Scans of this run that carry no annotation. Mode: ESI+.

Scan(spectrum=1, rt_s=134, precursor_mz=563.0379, ms2=[(271.032, 10), (293.012, 100), (294.016, 10), (295.009, 7), (311.024, 4)])

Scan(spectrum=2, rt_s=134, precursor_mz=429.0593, ms2=[(96.120, 9), (121.029, 31), (124.859, 9), (132.983, 7), (145.088, 8), (167.075, 8), (169.019, 11), (172.005, 11), (173.097, 7), (176.003, 13), (190.014, 20), (194.005, 14), (196.053, 13), (199.024, 10), (200.189, 8), (205.067, 8), (213.101, 7), (215.995, 8), (226.029, 12), (234.006, 37), (244.055, 16), (252.014, 37), (270.026, 61), (271.036, 9), (288.033, 14), (300.001, 7), (309.021, 9), (314.032, 10), (328.038, 8), (332.030, 15), (348.063, 9), (364.986, 8), (372.038, 37), (385.214, 10), (390.049, 15), (429.058, 100)])

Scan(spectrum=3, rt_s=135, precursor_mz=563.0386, ms2=[(105.033, 3), (156.016, 6), (257.164, 3), (270.029, 3), (271.029, 18), (292.232, 3), (292.971, 16), (293.012, 100), (294.013, 15), (295.010, 19), (311.027, 10), (378.031, 3), (459.177, 3), (484.995, 4), (485.020, 6)])

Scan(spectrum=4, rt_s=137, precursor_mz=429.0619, ms2=[(84.084, 7), (116.071, 10), (121.028, 38), (140.025, 6), (159.061, 7), (172.006, 6), (190.017, 16), (196.059, 21), (208.025, 17), (209.028, 9), (215.017, 8), (228.204, 10), (234.006, 38), (244.043, 15), (249.950, 7), (252.016, 76), (253.020, 15), (267.992, 8), (269.969, 12), (270.026, 54), (271.033, 16), (272.076, 7), (288.036, 12), (320.997, 9), (327.047, 21), (342.305, 7), (356.011, 7), (372.043, 36), (373.031, 9), (377.167, 7), (390.051, 18), (391.079, 8), (400.267, 8), (414.114, 8), (427.312, 7), (429.063, 100)])

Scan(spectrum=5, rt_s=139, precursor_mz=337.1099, ms2=[(114.924, 76), (115.072, 48), (121.031, 100), (134.101, 40), (153.054, 50), (158.924, 52), (164.985, 55), (166.055, 57), (173.020, 60), (178.114, 43), (183.002, 69), (202.121, 52), (215.133, 52), (219.050, 40), (228.174, 67), (239.019, 81), (244.047, 55), (247.971, 52), (252.022, 62), (255.009, 40), (272.872, 45), (276.899, 55), (294.974, 45), (295.107, 60), (297.774, 60), (298.265, 40), (308.909, 98), (312.060, 64), (312.855, 45), (312.982, 40), (314.199, 45), (315.885, 67), (320.144, 48), (331.211, 88), (335.109, 48)])

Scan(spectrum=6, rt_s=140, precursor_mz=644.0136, ms2=[(75.049, 16), (145.057, 7), (147.112, 7), (169.129, 8), (218.106, 7), (224.022, 17), (245.868, 7), (274.089, 13), (286.926, 8), (291.927, 8), (327.814, 9), (349.382, 8), (373.101, 10), (375.992, 12), (419.127, 6), (427.216, 11), (427.724, 11), (431.265, 12), (433.489, 9), (442.809, 13), (449.193, 10), (472.023, 7), (477.655, 10), (485.390, 7), (487.999, 7), (495.173, 7), (497.042, 7), (534.501, 7), (571.277, 8), (575.965, 8), (579.492, 9), (580.500, 7), (590.870, 9), (617.746, 7), (641.106, 9), (644.007, 100)])

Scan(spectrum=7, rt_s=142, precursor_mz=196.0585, ms2=[(116.974, 4), (121.028, 100), (121.087, 5), (122.031, 7), (123.034, 5), (123.116, 4), (133.969, 3), (135.025, 3), (135.046, 8), (150.009, 5), (155.995, 3), (162.043, 6), (167.092, 5), (172.989, 6), (174.991, 5), (196.060, 17)])

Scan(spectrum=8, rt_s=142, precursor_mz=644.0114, ms2=[(148.949, 7), (189.042, 8), (194.079, 9), (217.112, 6), (234.061, 6), (247.917, 6), (256.087, 9), (308.091, 6), (323.915, 6), (366.138, 7), (376.925, 6), (404.135, 6), (430.697, 9), (437.110, 6), (437.909, 7), (455.941, 7), (464.973, 6), (470.245, 7), (485.004, 6), (505.178, 8), (514.208, 8), (523.195, 6), (528.928, 7), (536.111, 6), (536.296, 10), (547.096, 6), (554.016, 6), (559.605, 8), (575.999, 15), (576.881, 6), (588.964, 6), (625.281, 6), (634.201, 7), (641.007, 10), (641.319, 7), (644.011, 100)])

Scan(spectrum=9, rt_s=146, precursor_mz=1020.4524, ms2=[(144.064, 13), (155.085, 8), (204.087, 7), (213.120, 18), (214.113, 7), (237.081, 8), (273.132, 17), (283.101, 7), (290.141, 14), (301.126, 23), (371.190, 26), (372.911, 7), (391.141, 9), (450.179, 9), (575.269, 7), (589.058, 11), (599.800, 7), (605.257, 8), (644.273, 8), (645.375, 13), (650.270, 9), (660.776, 9), (671.308, 8), (672.230, 7), (679.273, 7), (724.151, 7), (772.014, 7), (799.211, 7), (826.471, 10), (854.070, 8), (874.401, 18), (875.396, 11), (960.799, 10), (991.518, 9), (1002.480, 8), (1020.449, 100)])

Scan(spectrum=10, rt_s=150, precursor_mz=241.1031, ms2=[(99.982, 8), (112.994, 6), (120.002, 6), (126.008, 6), (149.011, 5), (162.002, 6), (178.918, 6), (180.101, 6), (201.015, 9), (204.064, 5), (207.018, 5), (209.003, 11), (225.160, 5), (229.036, 6), (233.070, 5), (241.101, 100)])

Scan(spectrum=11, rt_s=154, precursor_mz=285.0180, ms2=[(92.037, 7), (92.052, 32), (108.043, 36), (115.078, 6), (120.055, 12), (130.015, 18), (131.016, 7), (132.084, 6), (149.021, 7), (155.973, 7), (156.010, 100), (156.070, 11), (157.012, 19), (174.957, 5), (182.067, 5), (184.999, 7), (193.990, 4), (209.042, 5), (223.043, 7), (227.170, 5), (234.751, 10), (238.063, 5), (238.939, 7), (240.081, 7), (250.976, 8), (259.131, 8), (262.037, 9), (263.078, 4), (267.974, 8), (268.227, 6), (273.075, 8), (275.057, 5), (282.022, 7), (283.029, 5), (283.135, 12), (285.017, 96)])

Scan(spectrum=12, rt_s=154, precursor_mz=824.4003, ms2=[(91.042, 10), (126.053, 19), (138.055, 54), (168.065, 51), (171.113, 12), (186.063, 11), (199.111, 9), (204.058, 8), (204.084, 100), (205.087, 24), (217.088, 12), (234.103, 8), (266.179, 8), (294.179, 16), (329.182, 9), (366.136, 95), (367.131, 12), (377.799, 8), (391.197, 13), (425.269, 12), (512.190, 44), (513.198, 19), (514.207, 15), (515.211, 12), (545.291, 50), (546.292, 21), (584.926, 11), (589.309, 11), (589.823, 12), (600.896, 8), (670.348, 14), (670.833, 9), (671.347, 10), (751.359, 13), (771.459, 27), (772.473, 16)])

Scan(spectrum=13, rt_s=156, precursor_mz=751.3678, ms2=[(120.066, 4), (126.055, 27), (138.053, 66), (168.065, 34), (181.095, 8), (183.110, 4), (186.075, 22), (187.148, 4), (201.105, 5), (204.084, 60), (205.088, 8), (206.089, 7), (294.180, 13), (312.055, 4), (347.197, 4), (357.901, 5), (366.136, 100), (367.143, 12), (368.144, 9), (429.222, 4), (474.424, 6), (520.350, 5), (524.039, 4), (525.113, 5), (528.287, 6), (545.291, 33), (546.304, 14), (547.296, 6), (556.979, 5), (589.307, 9), (622.030, 6), (633.848, 5), (635.190, 4), (636.998, 5), (670.338, 9), (751.369, 6)])

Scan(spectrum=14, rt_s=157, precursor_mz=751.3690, ms2=[(126.055, 19), (138.055, 82), (139.060, 8), (144.064, 7), (168.065, 38), (181.096, 10), (186.074, 23), (199.102, 4), (199.175, 8), (204.085, 60), (205.089, 7), (217.081, 5), (227.176, 4), (228.128, 7), (234.107, 6), (294.172, 9), (295.184, 5), (312.189, 8), (330.163, 4), (366.060, 8), (366.137, 100), (367.140, 18), (368.148, 7), (426.232, 6), (510.262, 4), (520.364, 4), (528.281, 6), (529.244, 3), (545.288, 34), (546.293, 8), (569.221, 4), (589.281, 4), (589.311, 5), (670.339, 8), (670.837, 6), (751.368, 8)])

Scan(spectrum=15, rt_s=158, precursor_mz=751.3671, ms2=[(96.047, 5), (119.899, 4), (126.037, 4), (126.052, 10), (138.055, 40), (144.064, 10), (168.064, 37), (169.050, 5), (169.070, 5), (171.111, 8), (181.096, 9), (186.072, 17), (187.077, 6), (199.101, 5), (200.110, 4), (204.084, 91), (205.090, 5), (294.182, 6), (312.188, 13), (365.182, 5), (366.076, 5), (366.139, 100), (367.116, 5), (367.143, 10), (368.153, 5), (396.162, 5), (427.215, 6), (545.293, 20), (546.280, 12), (580.794, 4), (589.241, 4), (610.818, 5), (670.337, 9), (670.846, 7), (731.289, 5), (751.371, 14)])

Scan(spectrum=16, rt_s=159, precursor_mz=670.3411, ms2=[(91.041, 6), (126.055, 21), (138.053, 10), (139.057, 5), (144.060, 8), (168.064, 6), (171.111, 8), (181.094, 5), (186.073, 8), (186.130, 5), (199.106, 11), (200.112, 6), (204.084, 100), (204.130, 4), (205.087, 14), (260.039, 6), (296.188, 5), (330.131, 5), (339.218, 5), (351.963, 5), (379.289, 5), (389.334, 6), (410.927, 4), (426.232, 5), (452.244, 4), (470.112, 4), (480.946, 6), (545.292, 11), (546.299, 5), (559.647, 6), (588.660, 5), (599.040, 5), (622.022, 17), (622.998, 5), (625.990, 5), (668.355, 8)])

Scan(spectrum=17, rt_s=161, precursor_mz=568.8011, ms2=[(86.098, 8), (126.055, 22), (127.040, 7), (138.053, 16), (144.070, 12), (172.124, 10), (186.074, 50), (199.098, 12), (199.171, 10), (204.086, 100), (216.094, 13), (227.173, 17), (228.176, 20), (268.162, 7), (294.177, 23), (333.100, 7), (366.133, 7), (366.162, 8), (385.040, 10), (404.847, 9), (427.207, 11), (438.190, 9), (465.447, 13), (479.476, 10), (487.776, 7), (489.473, 10), (503.313, 8), (520.172, 8), (522.947, 8), (526.098, 8), (529.277, 7), (531.153, 9), (538.554, 8), (545.293, 33), (546.284, 11), (566.785, 7)])

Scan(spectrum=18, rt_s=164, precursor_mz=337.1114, ms2=[(97.104, 64), (124.021, 62), (135.009, 51), (147.053, 87), (158.099, 95), (189.976, 62), (190.954, 46), (194.948, 51), (232.928, 72), (234.917, 69), (251.272, 59), (254.057, 77), (258.054, 62), (258.931, 74), (265.068, 49), (266.071, 64), (273.070, 100), (278.131, 82), (279.090, 72), (287.125, 46), (289.876, 62), (300.154, 77), (303.048, 95), (307.136, 69), (313.199, 56), (314.200, 64), (330.875, 41)])

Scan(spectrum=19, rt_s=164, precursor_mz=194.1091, ms2=[(82.065, 48), (86.099, 48), (125.986, 30), (128.001, 46), (135.042, 100), (137.062, 52), (150.067, 35), (151.094, 59), (152.973, 67), (167.025, 31), (170.032, 41), (170.965, 35), (182.125, 50)])

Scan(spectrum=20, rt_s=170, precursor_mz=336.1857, ms2=[(88.039, 52), (139.080, 34), (153.000, 59), (156.996, 33), (158.998, 59), (163.146, 67), (204.950, 45), (222.002, 47), (223.102, 34), (224.111, 34), (233.171, 100), (246.988, 31), (260.991, 47), (264.067, 40), (285.106, 33), (290.101, 45), (291.101, 66), (304.143, 48), (305.798, 28), (311.919, 36), (312.942, 52), (319.063, 57), (334.281, 36)])

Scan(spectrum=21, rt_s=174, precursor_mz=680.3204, ms2=[(75.045, 10), (126.050, 10), (130.064, 20), (134.013, 9), (155.068, 9), (168.070, 10), (195.113, 10), (229.153, 100), (242.127, 9), (256.111, 9), (275.145, 10), (301.912, 11), (342.161, 10), (343.147, 11), (351.180, 9), (353.197, 10), (381.181, 17), (396.181, 9), (397.935, 10), (408.036, 11), (431.408, 11), (497.253, 11), (499.193, 13), (500.447, 10), (516.026, 9), (573.457, 15), (598.280, 12), (601.558, 12), (606.911, 14), (607.216, 10), (607.287, 19), (607.796, 43), (608.296, 36), (622.795, 10), (624.295, 9), (638.154, 10)])

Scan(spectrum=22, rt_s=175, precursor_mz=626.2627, ms2=[(235.091, 3), (244.928, 5), (245.936, 7), (246.931, 3), (247.933, 6), (249.991, 3), (267.947, 3), (269.939, 4), (285.944, 5), (289.935, 4), (291.935, 4), (325.725, 3), (327.958, 5), (335.951, 3), (350.949, 5), (394.971, 8), (413.977, 4), (414.995, 3), (416.964, 5), (440.249, 6), (443.729, 4), (456.991, 4), (476.985, 4), (477.993, 4), (478.991, 4), (484.234, 8), (541.014, 6), (559.020, 5), (600.213, 7), (622.027, 14), (622.911, 4), (623.032, 100), (624.034, 35)])

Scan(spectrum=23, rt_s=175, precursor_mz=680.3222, ms2=[(75.046, 12), (126.054, 9), (138.051, 12), (155.079, 14), (183.149, 11), (195.115, 7), (204.082, 28), (229.113, 14), (229.151, 100), (230.162, 9), (261.038, 6), (269.163, 6), (288.159, 6), (288.977, 6), (310.121, 9), (324.142, 9), (381.179, 10), (408.782, 6), (412.765, 7), (470.463, 6), (476.663, 6), (499.970, 7), (539.787, 6), (550.268, 6), (552.292, 10), (554.765, 6), (581.053, 7), (586.947, 6), (598.287, 12), (605.264, 10), (607.293, 48), (607.797, 48), (608.293, 10), (608.794, 18), (630.561, 7), (636.722, 6)])

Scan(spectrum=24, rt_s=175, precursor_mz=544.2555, ms2=[(131.090, 14), (143.082, 11), (158.081, 19), (171.114, 12), (197.138, 13), (212.163, 11), (227.145, 14), (229.132, 18), (229.155, 12), (237.165, 14), (249.158, 11), (323.235, 15), (325.245, 14), (330.215, 13), (335.197, 10), (335.230, 21), (336.238, 22), (399.279, 15), (410.276, 23), (411.275, 20), (416.280, 17), (426.252, 21), (428.279, 100), (430.282, 24), (430.314, 17), (446.273, 12), (447.287, 15), (470.961, 11), (477.496, 16), (478.939, 11), (484.058, 10), (484.336, 11), (486.017, 11), (516.310, 11), (526.242, 35), (544.261, 16)])

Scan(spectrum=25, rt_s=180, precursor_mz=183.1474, ms2=[(97.036, 6), (97.969, 3), (98.974, 4), (107.087, 3), (113.966, 9), (114.055, 3), (131.972, 9), (132.974, 3), (141.953, 3), (143.089, 4), (145.967, 5), (147.067, 5), (156.138, 100), (157.140, 12), (159.945, 5), (159.970, 24), (161.098, 7), (161.957, 3), (180.018, 4), (183.146, 37)])

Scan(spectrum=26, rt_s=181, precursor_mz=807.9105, ms2=[(126.056, 21), (138.055, 35), (139.066, 10), (186.074, 24), (190.174, 15), (199.109, 16), (204.083, 21), (220.019, 9), (349.221, 9), (366.100, 14), (366.141, 100), (367.133, 31), (386.131, 10), (409.764, 9), (446.695, 11), (474.409, 11), (474.650, 11), (488.740, 12), (502.050, 10), (528.280, 10), (536.005, 11), (545.292, 42), (546.285, 10), (548.589, 10), (549.676, 10), (556.641, 12), (574.039, 10), (578.048, 10), (586.094, 10), (591.934, 9), (595.733, 11), (596.051, 10), (609.104, 10), (644.016, 29), (655.389, 10), (775.525, 11)])

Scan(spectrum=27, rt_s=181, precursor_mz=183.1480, ms2=[(85.066, 7), (119.964, 3), (131.974, 4), (138.995, 4), (140.110, 3), (143.971, 4), (145.016, 3), (156.137, 100), (157.140, 15), (159.966, 13), (183.147, 55)])

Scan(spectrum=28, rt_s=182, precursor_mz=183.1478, ms2=[(79.026, 4), (85.068, 9), (116.981, 4), (131.971, 4), (141.961, 7), (156.114, 6), (156.138, 100), (157.140, 15), (159.073, 6), (159.965, 9), (161.104, 5), (179.081, 4), (183.146, 50)])

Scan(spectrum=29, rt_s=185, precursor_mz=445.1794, ms2=[(86.094, 12), (119.076, 7), (132.047, 11), (142.018, 7), (154.928, 9), (164.018, 7), (170.083, 7), (176.932, 8), (189.104, 8), (201.055, 7), (203.132, 16), (215.060, 8), (224.022, 7), (225.086, 8), (226.860, 11), (245.948, 9), (246.915, 7), (247.080, 10), (258.109, 11), (283.122, 9), (290.820, 7), (297.066, 7), (300.977, 7), (319.012, 7), (324.113, 10), (335.102, 11), (345.120, 7), (358.390, 7), (359.086, 7), (385.099, 7), (397.030, 7), (428.133, 100), (428.219, 13), (429.141, 24), (432.074, 14), (433.086, 7)])

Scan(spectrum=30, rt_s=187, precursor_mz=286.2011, ms2=[(85.032, 35), (105.036, 30), (111.119, 22), (113.047, 26), (122.025, 21), (123.115, 22), (125.094, 20), (132.029, 33), (139.113, 18), (144.101, 29), (152.048, 41), (166.998, 24), (173.009, 22), (177.036, 22), (181.083, 27), (227.125, 100), (230.984, 19), (235.047, 27), (236.038, 22), (252.113, 20), (258.920, 27), (262.156, 34), (263.739, 31), (267.128, 24), (272.933, 37), (280.930, 34), (282.907, 18), (284.178, 34)])

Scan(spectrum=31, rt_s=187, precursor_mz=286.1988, ms2=[(85.032, 39), (119.869, 11), (131.004, 5), (159.020, 6), (163.093, 4), (163.116, 5), (167.031, 9), (176.971, 6), (184.233, 4), (184.920, 4), (205.000, 4), (219.014, 4), (226.958, 5), (227.128, 14), (230.928, 6), (234.024, 6), (242.949, 10), (243.948, 6), (253.065, 6), (261.928, 8), (270.194, 7), (273.072, 8), (280.927, 7), (281.076, 5), (282.147, 6), (286.197, 100)])

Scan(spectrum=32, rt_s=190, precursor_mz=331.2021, ms2=[(97.100, 7), (99.042, 8), (116.911, 5), (137.062, 9), (149.059, 10), (165.096, 9), (172.989, 6), (187.062, 5), (198.955, 5), (210.102, 7), (220.892, 5), (228.050, 8), (234.946, 4), (250.908, 6), (250.957, 8), (253.083, 7), (253.140, 5), (260.938, 8), (291.014, 6), (302.989, 5), (307.103, 4), (329.146, 8), (329.194, 14), (331.206, 100)])

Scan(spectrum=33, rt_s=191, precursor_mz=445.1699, ms2=[(85.033, 10), (99.065, 8), (130.051, 9), (136.007, 9), (154.047, 12), (155.050, 7), (165.029, 12), (167.091, 8), (171.090, 6), (183.111, 7), (185.133, 7), (195.027, 8), (246.961, 8), (264.870, 7), (291.067, 12), (293.069, 8), (294.176, 9), (307.007, 10), (320.062, 7), (321.045, 9), (322.055, 9), (339.086, 7), (355.217, 11), (366.142, 13), (381.896, 8), (400.005, 7), (405.051, 8), (411.925, 7), (412.452, 8), (416.039, 11), (427.866, 7), (428.067, 7), (428.132, 100), (429.136, 19), (430.109, 8), (430.144, 11)])

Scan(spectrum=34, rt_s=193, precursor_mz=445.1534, ms2=[(118.002, 9), (129.102, 8), (136.111, 7), (156.062, 8), (164.980, 11), (180.060, 8), (201.059, 9), (221.983, 9), (224.086, 8), (226.095, 7), (238.153, 8), (252.073, 10), (265.085, 7), (269.081, 10), (278.060, 13), (282.755, 13), (313.962, 9), (314.135, 8), (314.851, 13), (321.150, 7), (337.065, 11), (356.067, 21), (365.657, 9), (367.077, 8), (372.854, 7), (373.228, 9), (376.073, 8), (383.996, 9), (385.129, 9), (392.344, 8), (410.128, 20), (411.861, 12), (415.128, 7), (428.132, 100), (428.305, 15), (429.138, 15)])

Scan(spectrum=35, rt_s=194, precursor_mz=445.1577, ms2=[(86.099, 15), (95.088, 11), (162.014, 10), (185.090, 12), (201.052, 13), (212.146, 10), (225.975, 9), (229.037, 10), (268.075, 9), (269.077, 9), (285.946, 9), (321.032, 11), (332.150, 11), (338.131, 9), (355.876, 9), (363.096, 9), (380.148, 10), (382.174, 11), (383.999, 11), (384.409, 9), (390.887, 10), (401.948, 11), (409.032, 9), (418.745, 10), (420.135, 10), (420.850, 11), (423.715, 11), (424.223, 13), (425.276, 11), (428.135, 100), (429.140, 32), (430.147, 10), (443.166, 15), (443.238, 11), (443.290, 26), (445.160, 97)])

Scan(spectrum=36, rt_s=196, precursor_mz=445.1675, ms2=[(86.061, 8), (139.034, 11), (141.021, 10), (172.077, 8), (178.052, 8), (181.052, 8), (191.021, 11), (201.060, 9), (227.066, 12), (233.012, 8), (235.168, 9), (239.073, 11), (269.070, 10), (277.970, 12), (278.057, 16), (278.177, 9), (287.093, 8), (296.104, 11), (317.124, 11), (322.069, 14), (335.119, 13), (356.891, 10), (378.947, 8), (386.724, 9), (389.441, 8), (390.816, 10), (406.090, 12), (410.127, 29), (415.018, 10), (425.521, 10), (428.134, 100), (429.144, 50), (430.140, 11), (440.044, 8), (442.348, 9), (443.308, 19)])

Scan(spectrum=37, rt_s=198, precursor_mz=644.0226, ms2=[(117.067, 74), (136.913, 69), (159.091, 79), (206.075, 64), (223.131, 77), (282.792, 77), (284.062, 64), (292.083, 59), (300.081, 77), (300.151, 67), (331.127, 62), (355.031, 62), (357.038, 79), (357.232, 69), (390.912, 64), (410.943, 62), (412.278, 72), (413.290, 77), (449.315, 64), (474.276, 79), (479.830, 67), (514.425, 74), (522.066, 69), (524.715, 100), (525.010, 87), (544.313, 62), (544.915, 92), (547.279, 79), (556.053, 67), (571.326, 85), (572.026, 82), (589.954, 95), (607.232, 62), (627.783, 77), (641.342, 95), (642.292, 72)])

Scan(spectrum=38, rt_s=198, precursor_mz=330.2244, ms2=[(79.056, 8), (93.069, 6), (109.100, 15), (122.070, 9), (127.113, 7), (133.102, 6), (144.103, 8), (148.126, 7), (149.058, 6), (157.090, 7), (171.117, 8), (179.099, 6), (181.105, 6), (191.018, 6), (198.086, 9), (199.122, 7), (202.996, 7), (204.003, 6), (213.137, 9), (227.052, 10), (227.168, 6), (232.999, 6), (255.108, 7), (260.930, 6), (261.134, 7), (265.089, 8), (266.968, 6), (269.020, 9), (270.141, 11), (271.157, 8), (277.089, 7), (282.110, 8), (296.249, 7), (297.899, 9), (301.117, 14), (330.226, 100)])

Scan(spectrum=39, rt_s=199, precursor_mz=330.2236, ms2=[(109.101, 11), (115.050, 4), (127.111, 10), (135.115, 4), (149.055, 3), (160.129, 3), (162.989, 3), (166.902, 3), (174.119, 3), (186.123, 4), (189.123, 3), (194.953, 3), (199.102, 4), (200.961, 3), (205.036, 2), (213.094, 3), (223.077, 3), (227.190, 3), (241.102, 3), (246.075, 3), (251.093, 3), (255.208, 3), (263.091, 2), (270.987, 3), (271.154, 3), (284.052, 3), (301.119, 7), (305.972, 4), (311.286, 3), (313.075, 3), (313.152, 3), (313.330, 4), (319.201, 3), (319.292, 2), (325.108, 3), (330.225, 100)])

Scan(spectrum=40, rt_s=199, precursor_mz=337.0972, ms2=[(114.091, 4), (115.042, 8), (126.089, 4), (150.982, 5), (173.999, 5), (180.004, 5), (239.239, 10), (247.872, 4), (257.124, 8), (272.076, 7), (292.899, 6), (293.897, 5), (294.003, 6), (295.051, 5), (308.177, 7), (310.912, 6), (313.146, 6), (313.205, 4), (325.126, 4), (328.013, 8), (331.220, 5), (337.101, 100)])

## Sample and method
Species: Homo sapiens
Instrument: impact
Preparation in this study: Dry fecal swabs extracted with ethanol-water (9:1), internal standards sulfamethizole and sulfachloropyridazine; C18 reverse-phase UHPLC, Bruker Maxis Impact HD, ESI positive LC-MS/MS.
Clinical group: healthy
Extract: ethanol-water (9:1)
Method: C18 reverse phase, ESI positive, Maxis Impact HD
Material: feces
Time: day 2
Title: Malawi Legume Study
Tags: Stool, metabolomics
